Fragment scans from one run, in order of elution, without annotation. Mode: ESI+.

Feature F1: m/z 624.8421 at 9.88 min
158.9388(24) 158.9677(103) 200.9576(49) 204.9781(23) 216.9254(172) 218.9153(90) 226.9550(240) 233.0056(24) 269.9315(27) 270.9740(34) 289.1021(22) 290.9239(22) 291.9474(21) 292.9251(32) 302.9360(21) 354.9074(30) 393.9319(23) 393.9791(69) 413.9750(36) 415.9713(51) 455.9914(32) 475.9567(30) 475.9956(36) 477.9884(74) 539.8975(29) 539.9407(32) 540.0109(148) 541.0034(41) 558.0225(76) 559.0411(21) 559.4855(27) 621.7790(23) 621.8962(42) 622.0307(999) 622.9607(33) 623.0333(221)

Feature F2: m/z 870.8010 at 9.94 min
135.0093(82) 158.9662(122) 200.9561(146) 216.9255(53) 226.9536(999) 227.9596(74) 256.9726(47) 258.9359(58) 270.9783(64) 294.9435(142) 326.8980(70) 362.8999(107) 362.9281(139) 392.8738(71) 430.8844(53) 430.9148(112) 532.8652(48) 567.4368(49) 868.7201(47)

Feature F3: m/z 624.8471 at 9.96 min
158.9704(146) 162.0517(32) 191.9792(26) 200.9483(21) 204.9740(25) 216.9244(59) 218.9292(74) 226.9492(276) 274.9413(21) 289.9361(22) 290.9008(20) 290.9273(43) 309.9532(27) 340.3615(26) 351.9710(28) 352.8933(34) 354.9663(27) 393.9714(61) 413.9617(52) 415.9731(31) 455.9854(42) 457.9728(22) 475.9622(26) 475.9952(39) 477.9326(22) 477.9865(55) 539.9484(51) 540.0153(195) 541.0088(25) 558.0148(56) 559.0024(23) 621.8806(27) 621.9221(56) 622.0319(999) 623.0369(320)

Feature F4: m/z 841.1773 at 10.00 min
135.0095(36) 158.9666(118) 200.9341(29) 200.9579(91) 216.9232(28) 226.9522(999) 227.9559(32) 228.9613(39) 270.9768(25) 294.9384(185) 298.0205(25) 301.0647(28) 353.8937(24) 362.8597(39) 362.9252(299) 363.9273(73) 368.9366(27) 430.9129(182) 432.9515(25) 437.8564(27) 449.1307(27) 451.8326(25) 498.9055(70) 771.6343(26) 837.6737(28) 838.5862(33) 838.9265(29) 839.1754(424) 841.1756(519)

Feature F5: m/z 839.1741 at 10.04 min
158.9678(110) 216.9230(20) 225.0479(28) 226.9539(999) 227.9611(48) 294.9379(90) 362.9260(157) 366.8517(21) 430.8536(31) 430.9155(161) 498.9121(33) 839.1771(303)

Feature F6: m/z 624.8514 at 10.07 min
141.9423(23) 158.9663(148) 193.9814(24) 200.9581(51) 215.9823(23) 216.9255(130) 217.9197(29) 218.9158(40) 226.9497(165) 227.9576(39) 270.9941(26) 289.9364(30) 290.9363(25) 292.9212(36) 309.2828(26) 331.9308(31) 340.3336(30) 351.9605(78) 358.3764(26) 373.9855(28) 391.9741(26) 393.9739(66) 413.9795(26) 414.9458(22) 415.9545(30) 455.9902(35) 475.9818(42) 477.9960(123) 540.0130(133) 540.9929(32) 558.0206(69) 559.9713(22) 621.8738(53) 622.0300(999) 622.9379(30) 623.0313(206)

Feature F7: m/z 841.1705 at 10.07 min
158.9587(43) 200.9566(87) 226.9535(999) 227.9626(65) 294.7163(21) 294.9367(84) 295.9359(26) 298.0240(26) 336.9349(48) 362.9208(281) 363.9397(30) 430.8988(123) 463.8875(21) 498.9049(28) 839.0738(48) 839.1801(121) 841.1813(65)

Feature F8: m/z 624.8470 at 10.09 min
158.9715(129) 187.0022(20) 200.9153(27) 216.9250(196) 217.9343(21) 220.0574(24) 226.9515(158) 230.9707(24) 247.9215(31) 267.9401(22) 284.9203(26) 306.9342(22) 310.9968(29) 329.9584(32) 331.9342(38) 351.9552(45) 354.8565(21) 355.9014(21) 373.9737(23) 391.9760(29) 393.9621(42) 413.9202(24) 413.9825(22) 415.9745(41) 455.9723(20) 475.9927(56) 477.9920(102) 478.9903(28) 540.0110(149) 541.0067(26) 558.0007(57) 621.5182(22) 621.8117(26) 621.9084(65) 622.0270(999) 623.0318(231)

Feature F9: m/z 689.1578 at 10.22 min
149.0465(20) 167.0600(60) 169.0569(35) 200.9545(26) 216.9301(51) 221.0857(24) 225.0493(76) 226.0379(23) 226.9499(36) 227.0434(33) 239.0925(44) 240.0946(43) 241.0941(46) 285.0109(27) 286.0085(22) 299.0502(34) 300.0705(26) 301.0601(25) 342.9967(18) 355.0671(62) 356.0583(31) 357.0594(41) 358.0654(18) 359.0266(95) 360.0257(88) 361.0236(135) 362.0216(33) 420.9954(25) 429.0847(25) 431.0916(70) 432.0932(23) 433.0710(17) 685.4384(72) 686.4226(77) 687.4365(47) 689.1578(999)

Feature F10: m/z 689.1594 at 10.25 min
167.0579(59) 169.0561(20) 207.0364(21) 216.9209(19) 225.0435(72) 226.0417(25) 226.9500(45) 227.0484(20) 239.0596(17) 239.0949(87) 240.0909(49) 241.0946(58) 284.9946(34) 287.0000(25) 299.0591(31) 300.0672(21) 301.0599(38) 355.0660(30) 356.0659(41) 357.0675(67) 359.0277(89) 360.0257(112) 361.0205(181) 362.0178(33) 363.0197(20) 374.0805(21) 420.9977(24) 429.0818(23) 430.0816(28) 431.0866(75) 432.0827(36) 685.4401(64) 686.3342(18) 686.4352(81) 687.4493(32) 689.1586(999)

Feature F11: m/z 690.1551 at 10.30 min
147.0087(48) 151.0429(49) 158.9628(206) 200.9583(135) 216.9233(490) 226.0459(110) 226.9199(61) 226.9534(743) 227.0376(104) 239.0771(76) 239.0998(66) 240.0881(51) 241.0777(80) 242.0815(73) 268.8813(52) 284.9036(84) 287.0120(48) 336.9125(69) 349.1797(48) 355.0763(61) 356.0782(71) 357.0652(56) 359.0875(50) 360.9945(56) 361.0313(140) 362.0335(59) 362.9290(52) 411.3452(52) 420.8737(62) 431.0886(74) 432.0573(114) 686.4310(118) 687.4277(60) 690.1630(999)

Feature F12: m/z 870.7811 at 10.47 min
122.9870(62) 135.0158(56) 158.9679(154) 175.9647(55) 179.2047(52) 200.9520(122) 216.9247(58) 226.9556(999) 243.9468(58) 256.9534(70) 259.0255(50) 270.9832(99) 271.9823(50) 319.1650(55) 362.8156(69) 362.9271(295) 363.9355(95) 379.8998(76) 380.0175(59) 426.9425(55) 430.8992(150) 498.9187(68) 868.7434(63) 870.7806(50)

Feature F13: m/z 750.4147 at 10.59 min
158.9698(162) 202.9957(68) 204.0121(47) 209.0630(56) 216.9234(99) 226.9497(187) 227.0219(52) 270.9717(129) 271.9920(48) 272.0215(65) 325.9072(60) 345.7485(59) 390.8428(47) 481.1123(51) 693.3307(49) 709.2414(95) 709.3787(999) 710.2019(58) 710.2458(63) 710.3889(338) 711.2677(67) 711.3344(164) 711.3879(388) 712.3137(77) 712.3812(196) 713.3595(47) 748.6011(48) 750.4108(77)

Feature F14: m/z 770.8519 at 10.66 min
158.9663(246) 162.0484(31) 200.9508(23) 226.9516(999) 227.9506(32) 228.9591(25) 294.9420(104) 362.8754(21) 362.9258(212) 430.8616(24) 430.9082(73)

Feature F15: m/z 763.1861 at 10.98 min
140.9715(48) 149.0490(60) 158.9671(88) 168.0660(75) 200.9580(91) 216.9202(140) 225.0364(52) 226.9552(490) 227.0457(42) 239.0898(92) 240.0855(57) 241.1042(49) 243.0849(43) 282.0578(55) 294.9511(47) 299.0528(147) 300.0533(84) 301.0616(83) 309.9721(53) 352.8917(95) 354.8773(43) 355.0510(95) 359.0320(96) 359.0878(47) 360.0073(83) 361.0252(84) 362.0290(61) 374.9871(49) 415.0474(43) 415.9662(46) 416.0377(138) 417.0361(50) 420.9714(50) 431.0839(58) 761.5496(49) 763.1832(999)

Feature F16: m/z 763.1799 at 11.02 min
158.9683(38) 167.0608(85) 168.0609(40) 169.0573(27) 216.9247(46) 221.0970(27) 225.0464(85) 226.0479(30) 226.9556(141) 227.0398(27) 239.1008(99) 240.0951(90) 241.0927(26) 242.0923(31) 282.0536(30) 299.0637(122) 300.0417(25) 300.0673(47) 301.0600(77) 302.0573(31) 344.9673(38) 345.9656(31) 355.0710(38) 356.0632(36) 357.0605(27) 358.0716(21) 359.0303(89) 360.0262(76) 361.0230(97) 362.0165(27) 416.0170(34) 417.0328(32) 430.0724(37) 431.0872(50) 505.0986(22) 763.1751(999)

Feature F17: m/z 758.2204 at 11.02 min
149.0479(108) 167.0585(511) 168.0585(57) 221.0793(79) 225.0464(281) 226.0415(96) 226.9527(111) 239.0643(111) 239.0970(393) 240.0995(184) 241.0957(78) 281.0517(126) 285.0022(123) 299.0613(999) 300.0648(326) 301.0582(138) 302.0650(54) 303.0192(72) 344.9796(135) 355.0749(266) 356.0807(120) 357.0542(49) 358.9547(52) 359.0278(559) 360.0335(199) 361.0269(102) 414.9777(50) 415.0362(226) 416.0302(120) 417.0354(65) 429.0933(115) 430.0764(96) 431.0970(51) 503.0754(68) 503.1046(61) 504.1103(56)

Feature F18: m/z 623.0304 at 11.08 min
185.9598(168) 216.9304(291) 226.9529(565) 247.9301(221) 266.0386(139) 287.9298(151) 289.9468(227) 295.2339(141) 311.2986(166) 331.9472(254) 353.9518(188) 393.9680(358) 455.9669(256) 475.9333(156) 475.9986(192) 477.9987(413) 540.0094(999) 557.9432(149) 558.0069(422) 560.4344(151) 623.0294(886)

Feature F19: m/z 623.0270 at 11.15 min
158.9631(275) 212.9161(137) 226.9557(331) 247.9305(161) 285.9456(129) 289.9402(185) 290.9207(206) 307.9498(129) 309.9214(150) 310.9966(125) 331.9546(211) 391.9931(131) 393.9724(434) 395.9330(152) 413.9839(185) 414.9759(163) 415.9708(297) 455.9825(249) 475.9810(361) 477.9897(559) 539.9200(155) 540.0106(999) 541.0154(241) 542.0181(157) 557.9773(232) 558.0165(572) 623.0336(891)

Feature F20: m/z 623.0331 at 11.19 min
209.9592(163) 216.9254(236) 226.9544(216) 248.9793(163) 286.9986(222) 290.9242(207) 331.9619(279) 340.3665(261) 353.9590(250) 393.9698(418) 413.9850(284) 415.9668(234) 456.0006(393) 459.3134(443) 475.9947(461) 477.9701(506) 540.0016(999) 558.0262(445) 619.4186(234) 623.0349(983)

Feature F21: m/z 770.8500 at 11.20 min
158.9527(57) 158.9703(150) 160.9843(50) 226.9108(104) 226.9548(999) 227.9492(57) 230.9914(49) 294.9341(52) 362.8937(49) 362.9177(91) 768.1873(63)

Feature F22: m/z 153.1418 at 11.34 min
96.0900(56) 125.0793(51) 125.1140(109) 153.1409(999)

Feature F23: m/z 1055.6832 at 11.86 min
158.9354(76) 158.9651(486) 226.8960(107) 226.9525(999) 362.9143(51) 851.6562(72) 851.7196(67) 852.7066(69)

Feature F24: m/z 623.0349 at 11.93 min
125.9977(188) 147.9986(118) 159.9705(107) 216.9155(119) 242.9323(125) 290.9444(124) 309.9627(109) 318.9964(112) 351.9613(228) 373.9690(161) 393.8836(125) 393.9726(285) 413.9861(219) 422.1238(101) 455.9921(104) 457.9753(140) 475.9929(224) 477.9675(242) 478.0096(188) 478.9717(121) 496.0104(104) 539.9935(999) 540.9812(121) 541.0071(148) 557.9527(146) 558.0239(310) 559.0188(146) 621.4305(151) 623.0361(631)

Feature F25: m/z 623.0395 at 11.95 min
144.0208(128) 158.9635(331) 185.0376(153) 204.9670(145) 218.9288(149) 246.9295(134) 331.9562(168) 340.3538(140) 351.9296(157) 351.9600(223) 373.9665(138) 391.9633(144) 393.9651(251) 413.9673(161) 414.9791(145) 415.9974(153) 416.9660(191) 455.9959(242) 456.9259(162) 457.0030(155) 475.9804(291) 477.9856(810) 540.0037(999) 541.0100(164) 557.9723(355) 558.0342(338) 591.7098(127) 618.2356(144) 623.0309(844)

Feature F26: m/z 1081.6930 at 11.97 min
158.9667(578) 226.9534(999) 227.9560(64) 294.9211(53) 518.9377(41) 735.1783(44) 877.7299(153) 878.6529(42) 878.7136(57) 1078.8853(48)

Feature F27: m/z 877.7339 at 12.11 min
135.0110(59) 135.1258(51) 158.9656(140) 167.0544(52) 169.0643(54) 200.9544(180) 216.9235(51) 218.9267(52) 226.9036(58) 226.9529(340) 239.1010(126) 299.0600(85) 304.9944(58) 336.9349(107) 355.0658(163) 360.0350(48) 404.9258(73) 404.9733(58) 430.9101(57) 472.8858(88) 575.4323(63) 575.5078(111) 576.5143(57) 579.2642(50) 595.4511(54) 597.4888(84) 601.5410(70) 623.4955(55) 809.5612(53) 877.7271(999)

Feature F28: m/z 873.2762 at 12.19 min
158.9699(289) 174.9132(36) 200.9398(44) 200.9627(48) 226.9534(999) 227.9553(74) 232.9342(35) 243.9497(46) 294.8547(36) 294.9174(104) 326.8978(44) 352.9042(34) 362.8916(79) 362.9329(272) 378.9299(47) 386.7915(35) 394.8611(68) 394.9071(57) 398.8955(34) 404.9021(44) 430.8768(44) 430.9099(153) 437.8721(40) 444.9515(39) 462.8694(35) 488.8070(50) 498.8722(52) 498.9108(34) 535.8726(34) 595.4642(35) 597.4207(42) 702.8856(44) 808.5602(50)

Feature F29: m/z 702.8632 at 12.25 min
158.9675(209) 226.9521(999) 227.9589(29) 294.9341(40) 362.9256(106) 430.9132(49)

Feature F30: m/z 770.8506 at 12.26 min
158.9673(149) 226.9527(999) 227.9594(43) 294.9436(43) 362.9257(215) 430.9113(119)

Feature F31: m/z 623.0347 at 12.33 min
125.9963(56) 168.0057(46) 245.9421(63) 247.9317(55) 269.9369(47) 280.9056(37) 287.9529(50) 288.9409(39) 289.9415(74) 290.9247(70) 291.9392(43) 331.9499(137) 351.9622(80) 353.9713(43) 354.9402(61) 369.9611(36) 373.9660(80) 391.9840(51) 393.8861(61) 393.9709(166) 395.9457(43) 395.9704(50) 413.9734(173) 414.9610(46) 415.9772(211) 434.9465(43) 455.9852(236) 457.0018(42) 457.9787(45) 475.9974(238) 477.9930(382) 478.9814(92) 540.0064(999) 541.0129(101) 558.0205(359) 623.0399(703)

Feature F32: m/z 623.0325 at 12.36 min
125.9951(64) 247.9340(92) 265.9452(51) 269.9386(53) 274.9357(46) 287.9526(65) 288.9315(69) 289.9474(46) 290.9202(55) 291.9451(56) 309.9574(51) 329.9547(73) 331.9560(158) 332.9387(48) 349.9661(55) 351.9656(121) 352.9480(72) 353.9531(80) 373.9651(80) 393.9126(59) 393.9742(251) 395.9652(63) 413.9818(226) 414.9586(43) 415.9766(185) 416.9641(72) 455.9916(278) 475.9953(342) 477.9888(518) 478.9867(80) 494.0099(63) 540.0013(927) 541.0099(116) 558.0147(456) 559.0211(67) 623.0296(999)

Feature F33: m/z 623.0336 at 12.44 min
125.9950(41) 204.9783(63) 269.9349(38) 287.9468(64) 288.9292(38) 289.9445(82) 290.9342(68) 291.9402(42) 309.9500(52) 311.9536(43) 329.9694(39) 331.9512(133) 351.9606(84) 353.9599(66) 354.9412(34) 371.9623(38) 373.9626(39) 391.9761(71) 393.9710(236) 395.9707(43) 411.9792(36) 413.9768(188) 414.9546(44) 415.9716(146) 455.9881(259) 457.9831(69) 475.9926(247) 477.9914(394) 478.9818(48) 494.0040(36) 540.0075(979) 541.0112(122) 558.0150(354) 559.0245(38) 623.0334(999)

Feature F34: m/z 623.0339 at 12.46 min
204.9767(33) 267.9445(39) 274.9307(35) 287.9472(71) 289.9419(52) 290.9254(41) 291.9382(43) 329.9568(41) 331.9538(134) 333.9520(41) 349.9643(39) 351.9647(88) 352.9472(42) 353.9537(48) 373.9587(39) 393.9716(198) 413.9742(145) 415.9703(147) 455.9824(193) 457.9828(73) 475.9915(215) 477.9895(320) 478.9697(44) 479.0005(36) 540.0054(999) 541.0025(104) 558.0178(308) 623.0298(842)

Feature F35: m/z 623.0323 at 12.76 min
125.9968(50) 269.9385(50) 274.9330(41) 287.9478(49) 289.9452(82) 290.9286(49) 291.9395(47) 329.9546(37) 331.9538(131) 333.9530(55) 351.9580(85) 352.9450(40) 353.9548(48) 373.9655(51) 393.9710(236) 395.9648(48) 411.9824(34) 413.9763(156) 415.9704(128) 455.9876(206) 457.9838(76) 475.9931(233) 476.9995(33) 477.9886(360) 478.9915(47) 540.0076(999) 541.0067(117) 558.0198(310) 623.0319(877)

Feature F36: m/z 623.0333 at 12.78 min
125.9966(34) 245.9375(37) 267.9406(32) 269.9396(56) 287.9489(45) 289.9428(76) 290.9283(34) 291.9416(43) 292.9242(32) 309.9530(40) 311.9494(33) 329.9622(58) 331.9526(139) 333.9465(44) 349.9649(34) 351.9591(101) 352.9459(42) 353.9520(48) 371.9709(35) 373.9607(51) 393.9720(207) 395.9659(51) 411.9836(36) 413.9769(162) 415.9730(129) 416.9570(35) 455.9866(209) 457.9843(71) 475.9944(242) 477.9887(406) 478.9895(66) 540.0053(999) 541.0092(126) 558.0156(339) 559.0226(41) 623.0322(787)

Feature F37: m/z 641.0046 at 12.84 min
183.8610(376) 444.9656(415) 470.9844(567) 525.9359(466) 602.0279(999)

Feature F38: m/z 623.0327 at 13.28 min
125.9973(51) 245.9411(40) 269.9397(52) 274.9321(39) 287.9462(54) 289.9450(102) 290.9268(51) 291.9380(38) 311.9487(52) 329.9641(47) 331.9521(127) 333.9499(50) 351.9597(111) 353.9554(52) 373.9601(41) 391.9771(35) 393.9712(255) 395.9673(43) 413.9769(164) 415.9705(141) 455.9880(203) 457.9822(74) 475.9941(222) 477.9886(427) 478.9798(42) 540.0070(999) 541.0104(122) 558.0177(346) 559.0219(40) 623.0308(855)

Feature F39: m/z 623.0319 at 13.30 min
125.9964(46) 204.9790(35) 269.9366(35) 274.9301(39) 287.9513(45) 289.9455(95) 290.9295(41) 291.9436(45) 309.9490(38) 311.9456(32) 329.9550(49) 331.9550(121) 333.9503(50) 351.9615(88) 352.9460(45) 353.9559(52) 354.9432(33) 373.9625(50) 391.9748(32) 393.9714(239) 395.9650(52) 411.9857(34) 413.9772(143) 415.9745(152) 455.9866(179) 457.9839(70) 475.9933(219) 477.9908(414) 478.9883(41) 540.0060(999) 541.0086(108) 558.0186(350) 559.0173(49) 623.0317(890)

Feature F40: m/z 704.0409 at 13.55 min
500.9467(49) 518.0050(58) 602.0215(102) 622.0247(64) 643.9081(98) 644.0092(999) 644.9557(49) 645.0112(103) 685.9245(66) 685.9885(56)

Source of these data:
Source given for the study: animalia
MS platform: maXis
Preparation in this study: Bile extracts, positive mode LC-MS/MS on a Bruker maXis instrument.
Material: bile
Method: positive mode LC-MS/MS, maXis
Title: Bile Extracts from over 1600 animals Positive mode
